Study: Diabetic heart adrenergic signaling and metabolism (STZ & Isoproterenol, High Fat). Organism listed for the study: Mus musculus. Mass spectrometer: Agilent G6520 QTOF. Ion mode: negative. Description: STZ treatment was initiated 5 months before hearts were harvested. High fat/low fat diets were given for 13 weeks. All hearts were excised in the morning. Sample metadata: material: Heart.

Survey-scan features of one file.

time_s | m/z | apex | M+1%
1052 | 257.925 | 1.2e3 | -
1052 | 691.974 | 7.0e2 | -
1052 | 409.282 | 6.2e2 | -
1052 | 339.036 | 6.2e2 | -
1052 | 637.349 | 5.8e2 | -
1052 | 215.914 | 5.6e2 | -
1053 | 259.924 | 8.0e2 | -
1053 | 464.273 | 6.9e2 | -
1054 | 283.265 | 1.1e3 | -
1054 | 459.310 | 8.5e2 | -
1054 | 311.908 | 6.5e2 | -
1054 | 314.904 | 5.9e2 | -
1055 | 448.280 | 6.5e2 | -
1055 | 211.082 | 6.2e2 | -
1055 | 316.882 | 5.6e2 | -
1056 | 120.039 | 7.4e2 | -
1056 | 321.194 | 6.8e2 | -
1057 | 209.935 | 1.1e3 | -
1057 | 176.045 | 1.0e3 | -
1057 | 327.022 | 8.8e2 | -
1058 | 607.380 | 6.3e2 | -
1059 | 337.901 | 6.8e2 | -
1060 | 294.890 | 1.0e3 | -
1060 | 311.905 | 8.7e2 | -
1060 | 174.059 | 8.7e2 | -
1060 | 491.263 | 8.5e2 | -
1060 | 273.883 | 7.7e2 | -
1060 | 513.298 | 6.8e2 | -
1060 | 436.282 | 6.4e2 | -
1060 | 637.354 | 6.2e2 | -
1060 | 330.921 | 6.1e2 | -
1061 | 293.889 | 1.2e3 | -
1061 | 176.897 | 1.1e3 | -
1061 | 490.290 | 8.3e2 | -
1062 | 505.274 | 8.2e2 | -
1062 | 352.859 | 7.4e2 | -
1062 | 445.283 | 6.1e2 | -
1063 | 501.266 | 9.8e2 | -
1063 | 212.930 | 6.8e2 | -
1063 | 260.920 | 6.8e2 | -
1063 | 211.077 | 6.1e2 | -
1064 | 476.336 | 1.2e3 | -
1064 | 462.271 | 1.1e3 | -
1064 | 396.864 | 9.8e2 | -
1065 | 335.902 | 7.9e2 | -
1065 | 530.325 | 6.9e2 | -
1065 | 197.957 | 6.3e2 | -
1065 | 991.964 | 5.8e2 | -
1066 | 673.364 | 7.2e2 | -
1067 | 581.362 | 1.1e3 | -
1067 | 711.941 | 7.2e2 | -
1068 | 444.245 | 8.1e2 | -
1068 | 174.061 | 7.4e2 | -
1068 | 448.278 | 6.8e2 | -
1069 | 459.305 | 8.7e2 | -
1069 | 418.233 | 8.0e2 | -
1070 | 530.320 | 8.5e2 | -
1070 | 347.092 | 7.1e2 | -
1070 | 211.081 | 5.9e2 | -
1071 | 290.907 | 9.3e2 | -
1071 | 249.039 | 6.8e2 | -
1071 | 464.279 | 5.8e2 | -
1072 | 299.820 | 8.8e2 | -
1072 | 365.224 | 7.0e2 | -
1072 | 230.916 | 6.2e2 | -
1073 | 1040.036 | 6.4e2 | -
1074 | 188.940 | 6.3e2 | -
1075 | 263.009 | 1.0e3 | -
1075 | 465.256 | 6.5e2 | -
1076 | 309.102 | 9.8e2 | -
1076 | 347.210 | 6.3e2 | -
1077 | 504.303 | 8.2e2 | -
1077 | 339.034 | 6.6e2 | -
1078 | 156.947 | 1.1e3 | -
1078 | 176.898 | 1.1e3 | -
1078 | 221.843 | 6.2e2 | -
1078 | 445.279 | 6.0e2 | -
1079 | 285.100 | 5.7e2 | -
1080 | 477.271 | 9.3e2 | -
1080 | 235.923 | 8.3e2 | -
1081 | 263.005 | 9.2e2 | -
1081 | 352.861 | 7.6e2 | -
1081 | 347.215 | 6.9e2 | -
1081 | 273.882 | 5.9e2 | -
1082 | 338.896 | 5.7e2 | -
1083 | 211.078 | 6.5e2 | -
1084 | 116.930 | 9.1e2 | -
1084 | 416.271 | 8.3e2 | -
1084 | 365.214 | 5.7e2 | -
1085 | 617.344 | 7.9e2 | -
1086 | 174.060 | 6.8e2 | -
1086 | 673.368 | 6.3e2 | -
1086 | 582.370 | 5.6e2 | -
1087 | 450.316 | 9.1e2 | -
1087 | 339.033 | 6.9e2 | -
1087 | 314.907 | 6.3e2 | -
1088 | 176.900 | 1.2e3 | -
1088 | 505.279 | 7.0e2 | -
1088 | 249.039 | 6.3e2 | -
1089 | 515.288 | 7.4e2 | -
1089 | 607.377 | 5.9e2 | -
1090 | 270.901 | 1.0e3 | -
1090 | 287.138 | 6.1e2 | -
1090 | 306.079 | 6.0e2 | -
1091 | 473.280 | 1.1e3 | -
1092 | 302.926 | 7.0e2 | -
1092 | 248.977 | 6.3e2 | -
1092 | 350.859 | 5.8e2 | -
1093 | 476.337 | 1.1e3 | -
1093 | 199.806 | 7.2e2 | -
1093 | 120.039 | 6.0e2 | -
1093 | 432.262 | 5.7e2 | -
1093 | 253.021 | 5.6e2 | -
1094 | 233.059 | 1.1e3 | -
1094 | 504.309 | 8.5e2 | -
1094 | 693.972 | 6.8e2 | -
1095 | 337.896 | 7.3e2 | -
1095 | 361.190 | 5.8e2 | -
1096 | 448.276 | 8.4e2 | -
1097 | 450.311 | 9.4e2 | -
1097 | 283.264 | 8.8e2 | -
1097 | 136.891 | 7.5e2 | -
1097 | 440.874 | 6.2e2 | -
1097 | 406.252 | 6.1e2 | -
1098 | 423.275 | 1.1e3 | -
1098 | 188.938 | 7.3e2 | -
1098 | 365.228 | 6.9e2 | -
1098 | 375.180 | 6.1e2 | -
1099 | 505.284 | 9.7e2 | -
1100 | 635.358 | 9.6e2 | -
1100 | 364.238 | 8.8e2 | -
1100 | 404.230 | 6.2e2 | -
1100 | 1159.991 | 5.8e2 | -
1100 | 347.211 | 5.6e2 | -
1101 | 291.090 | 1.2e3 | -
1101 | 315.043 | 1.2e3 | -
1101 | 517.283 | 6.6e2 | -
1101 | 991.956 | 6.1e2 | -
1101 | 465.254 | 5.6e2 | -
1102 | 345.095 | 8.1e2 | -
1102 | 991.952 | 5.8e2 | -
1103 | 462.273 | 1.2e3 | -
1103 | 444.237 | 7.2e2 | -
1103 | 530.315 | 6.1e2 | -
1104 | 263.112 | 1.2e3 | -
1104 | 338.900 | 6.2e2 | -
1105 | 462.268 | 1.1e3 | -
1105 | 603.962 | 1.1e3 | -
1105 | 290.909 | 1.0e3 | -
1105 | 233.102 | 9.9e2 | -
1105 | 335.904 | 7.2e2 | -
1105 | 464.276 | 5.8e2 | -
1106 | 504.300 | 8.5e2 | -
1106 | 339.033 | 8.2e2 | -
1106 | 156.945 | 7.8e2 | -
1106 | 530.322 | 7.3e2 | -
1106 | 304.165 | 5.7e2 | -
1107 | 491.263 | 8.9e2 | -
1107 | 255.823 | 7.4e2 | -
1107 | 432.267 | 6.6e2 | -
1108 | 176.894 | 8.9e2 | -
1108 | 531.295 | 6.3e2 | -
1108 | 673.363 | 5.9e2 | -
1109 | 263.008 | 9.3e2 | -
1109 | 337.900 | 8.8e2 | -
1109 | 490.287 | 7.5e2 | -
1109 | 335.900 | 7.4e2 | -
1110 | 259.923 | 1.1e3 | -
1110 | 195.908 | 9.1e2 | -
1110 | 475.298 | 7.3e2 | -
1111 | 344.005 | 1.0e3 | -
1111 | 283.264 | 9.6e2 | -
1112 | 120.038 | 9.4e2 | -
1112 | 211.078 | 6.6e2 | -
1112 | 161.842 | 6.4e2 | -
1113 | 370.870 | 9.3e2 | -
1113 | 352.859 | 9.3e2 | -
1113 | 513.293 | 6.5e2 | -
1113 | 346.880 | 5.8e2 | -
1114 | 294.891 | 1.2e3 | -
1114 | 219.086 | 8.9e2 | -
1114 | 216.914 | 7.1e2 | -
1114 | 491.272 | 6.7e2 | -
1115 | 155.947 | 1.1e3 | -
1115 | 448.276 | 6.7e2 | -
1115 | 515.294 | 6.2e2 | -
1115 | 459.301 | 6.1e2 | -
1116 | 345.089 | 8.9e2 | -
1116 | 501.267 | 7.5e2 | -
1116 | 275.106 | 7.2e2 | -
1116 | 221.843 | 6.9e2 | -
1116 | 263.108 | 6.7e2 | -
1117 | 464.273 | 6.4e2 | -
1117 | 532.309 | 5.7e2 | -
1118 | 314.907 | 7.7e2 | -
1118 | 505.280 | 7.2e2 | -
1118 | 249.037 | 6.7e2 | -
1118 | 350.863 | 6.1e2 | -
1118 | 215.915 | 5.6e2 | -
1119 | 473.283 | 1.0e3 | -
1119 | 617.350 | 6.6e2 | -
1119 | 189.076 | 6.6e2 | -
1119 | 188.941 | 6.4e2 | -
1120 | 297.824 | 1.3e3 | -
1120 | 311.906 | 1.0e3 | -
1120 | 275.219 | 1.0e3 | -
1120 | 418.238 | 6.8e2 | -
1121 | 176.896 | 1.1e3 | -
1121 | 255.233 | 1.1e3 | -
1121 | 217.101 | 7.4e2 | -
1121 | 515.281 | 6.9e2 | -
1122 | 396.865 | 1.0e3 | -
1122 | 174.057 | 9.4e2 | -
1122 | 473.278 | 8.8e2 | -
1122 | 1010.004 | 6.4e2 | -
1122 | 203.086 | 5.9e2 | -
1122 | 499.280 | 5.8e2 | -
1123 | 477.273 | 9.9e2 | -
1123 | 419.270 | 7.8e2 | -
1123 | 325.167 | 7.6e2 | -
1123 | 120.041 | 6.9e2 | -
1123 | 432.261 | 5.9e2 | -
1123 | 278.157 | 5.8e2 | -
1123 | 1135.994 | 5.7e2 | -
1124 | 161.046 | 8.6e2 | -
1124 | 337.895 | 7.3e2 | -
1124 | 335.904 | 7.0e2 | -
1124 | 444.239 | 6.6e2 | -
1125 | 290.905 | 8.3e2 | -
1125 | 459.309 | 7.7e2 | -
1125 | 444.245 | 6.5e2 | -
1126 | 116.962 | 1.2e3 | -
1126 | 581.375 | 1.1e3 | -
1126 | 260.920 | 1.0e3 | -
1126 | 145.051 | 9.5e2 | -
1126 | 501.269 | 8.2e2 | -
1126 | 116.072 | 5.9e2 | -
1127 | 177.041 | 9.8e2 | -
1128 | 711.937 | 6.6e2 | -
1128 | 490.296 | 6.2e2 | -
1129 | 635.357 | 9.0e2 | -
1129 | 197.958 | 7.0e2 | -
1131 | 465.260 | 6.7e2 | -
1132 | 160.854 | 1.2e3 | -
1133 | 503.288 | 1.2e3 | -
1133 | 257.938 | 1.1e3 | -
1133 | 473.292 | 1.1e3 | -
1133 | 247.059 | 8.8e2 | -
1133 | 289.924 | 8.2e2 | -
1133 | 197.820 | 5.7e2 | -
1133 | 967.003 | 5.7e2 | -
1134 | 435.294 | 1.1e3 | -
1134 | 255.245 | 9.6e2 | -
1134 | 155.962 | 9.3e2 | -
1134 | 71.026 | 8.9e2 | -
1134 | 476.340 | 8.7e2 | -
1134 | 309.119 | 8.5e2 | -
1134 | 366.901 | 8.4e2 | -
1134 | 635.368 | 8.4e2 | -
1134 | 416.285 | 8.3e2 | -
1134 | 603.973 | 7.9e2 | -
1134 | 337.910 | 6.9e2 | -
1135 | 390.269 | 1.3e3 | -
1135 | 297.839 | 1.2e3 | -
1135 | 136.038 | 1.0e3 | -
1135 | 259.938 | 8.7e2 | -
1135 | 116.976 | 8.3e2 | -
1135 | 59.026 | 7.2e2 | -
1136 | 504.313 | 9.0e2 | -
1136 | 440.887 | 6.5e2 | -
1136 | 314.919 | 5.6e2 | -
1137 | 314.979 | 1.2e3 | -
1137 | 432.282 | 6.7e2 | -
1137 | 235.936 | 6.5e2 | -
1137 | 330.936 | 5.8e2 | -
1138 | 396.880 | 1.1e3 | -
1138 | 197.972 | 8.2e2 | -
1138 | 116.943 | 6.8e2 | -
1138 | 617.361 | 6.0e2 | -
1139 | 635.355 | 8.9e2 | -
1139 | 444.250 | 7.4e2 | -
1139 | 513.305 | 6.3e2 | -
1141 | 501.277 | 7.2e2 | -
1141 | 327.032 | 6.1e2 | -
1142 | 270.905 | 9.7e2 | -
1142 | 450.316 | 8.5e2 | -
1143 | 294.894 | 8.8e2 | -
1143 | 257.822 | 7.8e2 | -
1144 | 501.268 | 7.5e2 | -
1144 | 160.843 | 7.5e2 | -
1144 | 235.924 | 7.3e2 | -
1144 | 416.274 | 7.0e2 | -
1144 | 442.870 | 6.8e2 | -
1145 | 257.927 | 1.3e3 | -
1145 | 263.010 | 8.5e2 | -
1145 | 219.845 | 6.9e2 | -
1146 | 176.046 | 1.2e3 | -
1146 | 255.237 | 1.0e3 | -
1146 | 365.891 | 9.0e2 | -
1146 | 120.041 | 7.8e2 | -
1147 | 325.025 | 1.0e3 | -
1147 | 299.820 | 7.7e2 | -
1147 | 327.023 | 5.7e2 | -
1148 | 503.277 | 1.2e3 | -
1148 | 297.823 | 1.2e3 | -
1148 | 313.908 | 6.7e2 | -
1149 | 293.892 | 1.3e3 | -
1149 | 459.312 | 8.8e2 | -
1149 | 490.293 | 7.7e2 | -
1149 | 168.984 | 6.7e2 | -
1149 | 473.281 | 1.1e3 | -
1149 | 289.911 | 9.7e2 | -
1149 | 174.059 | 7.4e2 | -
1149 | 188.941 | 5.9e2 | -
1150 | 311.907 | 9.7e2 | -
1150 | 335.902 | 6.8e2 | -
1151 | 247.042 | 1.0e3 | -
1151 | 248.974 | 7.2e2 | -
1151 | 459.304 | 6.6e2 | -
1151 | 464.274 | 6.5e2 | -
1152 | 390.255 | 1.1e3 | -
1152 | 488.285 | 1.1e3 | -
1152 | 338.897 | 8.3e2 | -
1152 | 364.239 | 6.8e2 | -
1152 | 173.078 | 6.3e2 | -
1152 | 278.154 | 5.7e2 | -
1153 | 176.899 | 1.1e3 | -
1153 | 581.367 | 9.3e2 | -
1153 | 230.919 | 5.8e2 | -
1154 | 370.872 | 8.0e2 | -
1154 | 432.267 | 5.9e2 | -
1154 | 255.826 | 5.6e2 | -
1155 | 263.006 | 1.1e3 | -
1155 | 290.908 | 7.7e2 | -
1155 | 477.268 | 6.9e2 | -
1155 | 380.903 | 5.7e2 | -
1156 | 260.921 | 7.8e2 | -
1156 | 505.284 | 6.7e2 | -
1156 | 188.981 | 6.5e2 | -
1157 | 515.286 | 5.8e2 | -
1158 | 517.280 | 5.6e2 | -
1159 | 259.924 | 7.7e2 | -
1159 | 270.901 | 7.5e2 | -
1159 | 491.268 | 7.1e2 | -
1159 | 442.866 | 5.9e2 | -
1161 | 459.307 | 7.3e2 | -
1162 | 136.893 | 7.6e2 | -
1162 | 257.818 | 6.5e2 | -
1162 | 255.821 | 6.0e2 | -
1163 | 116.930 | 9.6e2 | -
1163 | 314.905 | 9.3e2 | -
1163 | 419.274 | 6.7e2 | -
1164 | 313.910 | 6.0e2 | -
1165 | 96.962 | 9.7e2 | -
1165 | 475.300 | 6.1e2 | -
1166 | 1017.961 | 9.9e2 | -
1166 | 350.860 | 9.7e2 | -
1167 | 283.264 | 1.0e3 | -
1167 | 440.874 | 7.8e2 | -
1167 | 138.982 | 5.8e2 | -
1167 | 664.118 | 5.6e2 | -
1168 | 230.916 | 6.1e2 | -
1168 | 693.972 | 6.1e2 | -
1170 | 138.984 | 7.8e2 | -
1171 | 290.942 | 1.2e3 | -
1171 | 501.266 | 7.7e2 | -
1171 | 88.989 | 7.0e2 | -
1171 | 404.229 | 5.8e2 | -
1172 | 260.920 | 8.8e2 | -
1172 | 318.887 | 7.1e2 | -
1172 | 120.038 | 6.7e2 | -
1172 | 302.928 | 6.2e2 | -
1172 | 199.955 | 5.7e2 | -
1173 | 1009.998 | 8.7e2 | -
1173 | 192.962 | 8.0e2 | -
1173 | 418.236 | 5.7e2 | -
1174 | 462.273 | 1.1e3 | -
1175 | 635.352 | 6.7e2 | -
1175 | 504.295 | 6.4e2 | -
1176 | 338.893 | 8.1e2 | -
1176 | 444.243 | 6.9e2 | -
1176 | 260.918 | 6.4e2 | -
1177 | 275.221 | 1.3e3 | -
1177 | 462.267 | 9.0e2 | -
1178 | 337.898 | 9.7e2 | -
1178 | 330.921 | 6.9e2 | -
1178 | 491.262 | 6.6e2 | -
1178 | 380.909 | 5.7e2 | -
1179 | 325.021 | 9.2e2 | -
1180 | 339.035 | 5.9e2 | -
1180 | 404.236 | 5.6e2 | -
1181 | 120.038 | 6.3e2 | -
1182 | 423.276 | 1.0e3 | -
1182 | 219.847 | 6.4e2 | -
1182 | 419.278 | 5.6e2 | -
1184 | 450.313 | 8.5e2 | -
1184 | 174.061 | 7.7e2 | -
1184 | 515.292 | 6.3e2 | -
1184 | 318.887 | 5.6e2 | -
1185 | 200.988 | 6.7e2 | -
